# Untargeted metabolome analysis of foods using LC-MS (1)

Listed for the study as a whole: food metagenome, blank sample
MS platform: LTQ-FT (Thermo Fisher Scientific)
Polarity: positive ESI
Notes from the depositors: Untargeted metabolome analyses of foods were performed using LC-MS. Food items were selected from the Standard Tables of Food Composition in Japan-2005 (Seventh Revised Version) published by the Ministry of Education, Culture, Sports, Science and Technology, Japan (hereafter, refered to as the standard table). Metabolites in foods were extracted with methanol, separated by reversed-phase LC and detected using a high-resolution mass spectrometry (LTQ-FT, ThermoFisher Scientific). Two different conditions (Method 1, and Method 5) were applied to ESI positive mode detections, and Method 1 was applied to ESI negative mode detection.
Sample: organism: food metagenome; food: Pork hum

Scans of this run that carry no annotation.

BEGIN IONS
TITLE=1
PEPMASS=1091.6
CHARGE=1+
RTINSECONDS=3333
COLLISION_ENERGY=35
296.4 100
END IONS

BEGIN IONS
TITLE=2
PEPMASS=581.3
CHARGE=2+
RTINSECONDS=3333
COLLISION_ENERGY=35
202.9 17
293.3 45
329.9 58
340.8 23
380.3 37
419.5 9
420.4 23
517.5 23
522.2 24
537.9 9
545.2 60
563.5 49
568.2 79
628.6 100
696.1 48
737.5 10
969.4 54
1111.2 12
END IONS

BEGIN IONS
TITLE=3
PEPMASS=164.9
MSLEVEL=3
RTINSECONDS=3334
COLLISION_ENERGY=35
110.8 6
129.0 21
146.9 100
END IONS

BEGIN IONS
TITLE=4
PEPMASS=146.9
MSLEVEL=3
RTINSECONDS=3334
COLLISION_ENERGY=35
56.9 6
68.8 100
99.0 9
102.9 9
111.0 17
128.8 53
END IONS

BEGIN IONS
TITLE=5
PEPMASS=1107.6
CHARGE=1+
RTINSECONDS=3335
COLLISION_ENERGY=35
425.3 9
482.8 6
513.3 60
625.5 5
741.5 100
753.3 17
756.5 46
871.7 18
1017.5 10
1019.8 14
1040.9 40
1054.7 65
1089.4 47
END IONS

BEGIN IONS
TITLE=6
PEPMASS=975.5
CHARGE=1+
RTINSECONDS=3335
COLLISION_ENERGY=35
382.1 20
457.4 46
475.0 11
579.4 47
597.8 4
615.2 100
631.3 18
633.5 45
650.5 53
651.1 16
664.9 21
667.7 19
677.8 44
678.5 23
680.4 3
695.7 30
800.6 7
813.6 6
817.5 13
826.1 7
830.6 16
843.5 58
860.3 8
916.0 12
916.6 9
928.3 31
929.1 13
957.4 21
960.5 94
END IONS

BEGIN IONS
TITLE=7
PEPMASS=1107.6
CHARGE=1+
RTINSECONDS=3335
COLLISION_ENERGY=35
386.3 17
566.5 26
729.3 28
798.5 26
867.9 12
872.3 20
881.2 17
895.6 100
952.0 49
1019.0 5
1044.9 53
1077.2 32
1094.8 73
END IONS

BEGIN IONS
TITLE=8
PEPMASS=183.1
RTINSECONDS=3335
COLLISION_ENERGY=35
129.0 10
146.9 51
164.9 100
END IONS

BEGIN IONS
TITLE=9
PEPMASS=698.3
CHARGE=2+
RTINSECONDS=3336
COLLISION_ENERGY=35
315.3 13
325.2 19
408.2 23
478.1 52
484.0 10
531.1 36
540.5 30
549.6 15
568.6 16
575.2 45
612.2 20
623.6 11
640.4 91
649.2 10
653.6 18
654.6 56
662.4 27
670.6 24
679.6 100
680.7 19
688.9 39
689.6 59
769.7 11
820.7 45
821.5 69
859.9 29
886.9 24
946.8 53
957.3 11
988.4 35
995.7 15
1112.0 10
1192.8 12
1279.5 14
1335.1 32
1346.9 10
END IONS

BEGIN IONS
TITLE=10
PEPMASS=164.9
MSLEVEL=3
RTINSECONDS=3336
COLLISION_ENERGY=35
68.9 4
110.8 3
128.9 15
146.9 100
END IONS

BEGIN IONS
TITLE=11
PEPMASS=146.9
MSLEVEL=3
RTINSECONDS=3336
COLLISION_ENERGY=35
68.9 100
129.0 37
END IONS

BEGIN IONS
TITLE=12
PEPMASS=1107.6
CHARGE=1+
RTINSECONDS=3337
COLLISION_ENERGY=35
607.9 29
626.8 100
716.5 90
917.7 23
1001.0 5
1010.9 41
1019.8 11
END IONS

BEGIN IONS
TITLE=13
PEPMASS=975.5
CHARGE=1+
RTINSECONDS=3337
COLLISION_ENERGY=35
299.5 11
394.6 3
399.5 3
437.9 8
456.8 39
525.1 18
529.4 18
579.2 24
595.9 7
597.2 12
599.0 4
615.0 54
615.7 32
633.3 17
666.5 6
669.9 25
672.6 18
678.4 20
679.5 5
709.0 5
727.2 27
772.7 7
791.5 10
794.4 19
813.5 4
815.8 21
830.5 6
843.3 100
844.3 58
855.7 30
872.9 10
948.0 11
967.2 47
END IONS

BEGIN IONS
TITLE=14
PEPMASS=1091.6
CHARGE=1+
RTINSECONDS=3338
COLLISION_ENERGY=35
363.8 100
END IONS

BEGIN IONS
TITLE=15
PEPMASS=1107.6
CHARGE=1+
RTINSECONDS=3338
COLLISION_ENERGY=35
512.2 40
698.9 100
970.1 89
1035.9 42
1086.1 75
END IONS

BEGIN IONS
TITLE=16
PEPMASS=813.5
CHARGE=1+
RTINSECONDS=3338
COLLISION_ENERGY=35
262.8 8
263.5 5
279.2 2
331.5 3
381.3 5
391.2 5
399.3 4
403.4 4
411.6 3
421.4 31
427.3 7
438.7 3
439.4 66
457.3 83
474.6 2
579.3 18
585.7 6
597.5 33
611.7 4
615.3 100
633.1 14
633.9 3
672.5 4
685.0 13
738.7 3
742.0 4
746.5 11
780.3 12
END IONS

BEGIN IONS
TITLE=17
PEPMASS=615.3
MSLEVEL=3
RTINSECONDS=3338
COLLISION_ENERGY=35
176.9 7
223.0 10
245.1 8
247.3 5
305.0 28
351.4 3
363.6 7
399.4 10
439.4 7
487.6 4
511.1 9
517.3 4
579.5 41
597.5 100
END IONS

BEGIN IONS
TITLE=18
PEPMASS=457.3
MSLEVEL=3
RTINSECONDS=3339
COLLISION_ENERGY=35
173.2 19
194.1 6
219.3 11
231.0 5
233.0 3
243.2 15
283.5 27
291.3 6
343.7 41
365.2 16
401.5 37
421.3 19
439.3 100
END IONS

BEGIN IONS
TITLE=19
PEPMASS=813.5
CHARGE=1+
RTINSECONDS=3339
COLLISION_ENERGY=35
227.2 14
237.2 5
244.8 5
263.1 3
273.2 2
329.3 19
339.1 4
341.1 4
363.4 4
369.2 3
421.3 33
439.4 48
457.4 89
474.1 7
561.4 4
579.4 9
597.4 72
615.3 100
615.9 8
632.8 29
633.5 6
739.5 8
743.3 22
796.1 13
END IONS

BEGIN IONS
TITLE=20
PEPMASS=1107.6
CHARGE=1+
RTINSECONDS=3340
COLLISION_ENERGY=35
317.4 42
729.1 66
740.8 39
842.1 23
1065.4 75
1089.4 100
1098.4 43
END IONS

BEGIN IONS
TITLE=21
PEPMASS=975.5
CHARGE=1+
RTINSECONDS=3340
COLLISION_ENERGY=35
402.9 13
456.9 9
489.3 23
545.8 42
563.9 27
597.1 3
615.4 9
650.2 9
651.2 43
729.3 12
731.5 20
733.1 3
749.0 11
813.6 4
843.6 21
844.6 26
849.1 12
888.5 11
914.9 100
939.6 17
949.9 91
953.2 98
END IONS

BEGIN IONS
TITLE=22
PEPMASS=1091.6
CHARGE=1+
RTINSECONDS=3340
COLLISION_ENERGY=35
525.5 100
857.2 26
END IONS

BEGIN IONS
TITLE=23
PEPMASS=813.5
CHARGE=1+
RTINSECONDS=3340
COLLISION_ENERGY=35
245.1 4
352.2 14
362.2 7
421.3 34
422.3 59
428.6 24
439.4 79
440.3 47
457.3 64
458.3 75
475.7 7
597.2 21
598.5 90
614.9 82
616.3 100
632.7 11
636.2 33
795.3 21
796.5 56
END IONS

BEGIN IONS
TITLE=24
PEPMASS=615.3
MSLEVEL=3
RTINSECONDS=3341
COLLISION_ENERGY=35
184.9 7
225.1 5
263.2 5
271.0 5
297.3 9
342.7 6
365.0 2
421.4 18
431.1 4
439.1 13
457.5 14
523.6 10
533.3 3
561.4 4
569.7 19
579.7 13
589.5 16
597.4 100
END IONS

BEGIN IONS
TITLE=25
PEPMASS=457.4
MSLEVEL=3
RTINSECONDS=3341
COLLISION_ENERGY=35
163.0 5
201.2 9
205.0 30
256.7 11
260.9 12
274.9 6
387.5 6
421.4 34
439.3 100
END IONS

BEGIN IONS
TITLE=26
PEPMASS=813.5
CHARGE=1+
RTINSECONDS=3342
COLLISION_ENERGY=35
263.0 3
283.2 5
369.4 3
381.5 6
392.4 4
399.5 5
405.3 3
411.7 2
421.5 17
427.5 2
439.4 41
457.4 60
474.6 5
505.6 3
543.5 2
549.1 3
579.6 8
597.3 32
615.3 100
633.1 23
651.1 9
716.0 4
787.7 4
795.2 7
798.3 3
END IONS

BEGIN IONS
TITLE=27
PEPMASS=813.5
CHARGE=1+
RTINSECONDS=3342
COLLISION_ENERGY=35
233.2 3
265.3 4
315.6 2
351.6 3
381.5 3
382.4 3
391.4 3
400.5 4
404.7 4
409.7 7
420.5 6
421.5 16
422.3 5
427.2 5
428.3 3
437.4 6
439.3 47
440.4 28
442.1 2
457.3 74
458.4 39
474.5 6
523.4 3
538.9 4
579.4 14
580.5 15
597.2 32
598.3 6
615.4 100
616.3 32
632.9 47
633.9 15
652.4 3
686.5 5
781.3 8
796.1 5
END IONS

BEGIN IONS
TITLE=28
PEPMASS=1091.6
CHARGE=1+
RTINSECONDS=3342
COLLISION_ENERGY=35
393.9 29
865.0 39
866.8 100
917.7 79
1050.8 68
END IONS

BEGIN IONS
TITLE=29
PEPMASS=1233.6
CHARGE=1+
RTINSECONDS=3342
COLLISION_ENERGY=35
442.6 15
450.2 79
557.0 20
933.9 43
947.4 15
952.3 56
1030.3 52
1077.6 100
1107.8 89
1156.9 51
1177.1 23
1201.6 24
END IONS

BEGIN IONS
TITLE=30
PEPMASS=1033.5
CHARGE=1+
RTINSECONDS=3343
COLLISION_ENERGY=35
507.3 63
752.9 66
792.1 43
833.3 17
851.7 50
886.6 53
934.6 70
950.0 71
992.0 100
END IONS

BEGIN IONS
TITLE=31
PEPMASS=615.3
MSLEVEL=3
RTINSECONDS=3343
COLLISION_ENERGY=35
229.1 10
263.0 6
313.2 31
333.7 16
351.3 14
399.1 8
403.5 20
411.4 10
421.1 7
421.8 3
439.4 45
449.4 6
487.4 17
493.7 4
499.5 25
527.5 4
561.6 10
569.5 19
579.5 64
596.7 5
597.5 100
END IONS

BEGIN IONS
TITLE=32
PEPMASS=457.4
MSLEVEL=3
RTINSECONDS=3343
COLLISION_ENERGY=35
195.2 7
233.2 12
249.4 10
303.0 7
365.2 39
381.2 81
397.4 10
409.4 9
411.3 43
421.3 42
427.9 11
439.5 100
END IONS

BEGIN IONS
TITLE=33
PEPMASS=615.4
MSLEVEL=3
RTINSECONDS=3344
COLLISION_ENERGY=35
243.3 50
261.1 20
289.3 59
347.1 36
439.4 14
560.4 33
579.6 6
597.7 100
END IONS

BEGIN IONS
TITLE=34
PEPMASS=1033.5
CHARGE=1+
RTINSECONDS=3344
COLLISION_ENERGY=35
1015.2 100
END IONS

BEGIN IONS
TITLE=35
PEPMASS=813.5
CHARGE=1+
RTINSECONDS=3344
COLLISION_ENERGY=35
253.3 3
295.3 2
313.2 2
321.0 9
325.3 4
352.4 4
365.5 4
391.4 7
403.9 4
411.5 3
421.4 23
422.5 9
432.4 2
439.1 41
440.4 43
457.3 70
458.3 42
475.0 6
486.4 2
518.1 3
552.2 4
579.7 10
580.4 5
597.3 53
598.5 20
615.4 100
616.3 64
617.0 2
633.0 19
634.3 12
652.1 2
660.3 4
785.0 8
787.5 15
793.6 16
797.1 2
END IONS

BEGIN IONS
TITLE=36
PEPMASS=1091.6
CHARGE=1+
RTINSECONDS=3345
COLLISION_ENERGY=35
698.2 50
916.7 7
994.6 15
1030.4 36
1036.6 100
1038.2 32
END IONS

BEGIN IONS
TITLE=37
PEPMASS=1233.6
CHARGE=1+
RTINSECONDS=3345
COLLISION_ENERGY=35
806.2 100
946.8 37
END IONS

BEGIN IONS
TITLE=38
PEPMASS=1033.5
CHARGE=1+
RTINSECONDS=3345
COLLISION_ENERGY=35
376.2 11
638.2 30
757.0 100
765.8 38
770.6 26
973.2 15
1005.3 93
1006.9 66
END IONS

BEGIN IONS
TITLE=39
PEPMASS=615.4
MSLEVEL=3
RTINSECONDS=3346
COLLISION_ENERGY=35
161.3 7
203.2 12
212.4 52
381.4 10
427.6 100
439.4 45
END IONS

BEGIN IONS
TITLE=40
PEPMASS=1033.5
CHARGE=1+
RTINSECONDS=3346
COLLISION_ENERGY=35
303.5 9
497.2 7
813.4 7
971.3 100
988.7 18
END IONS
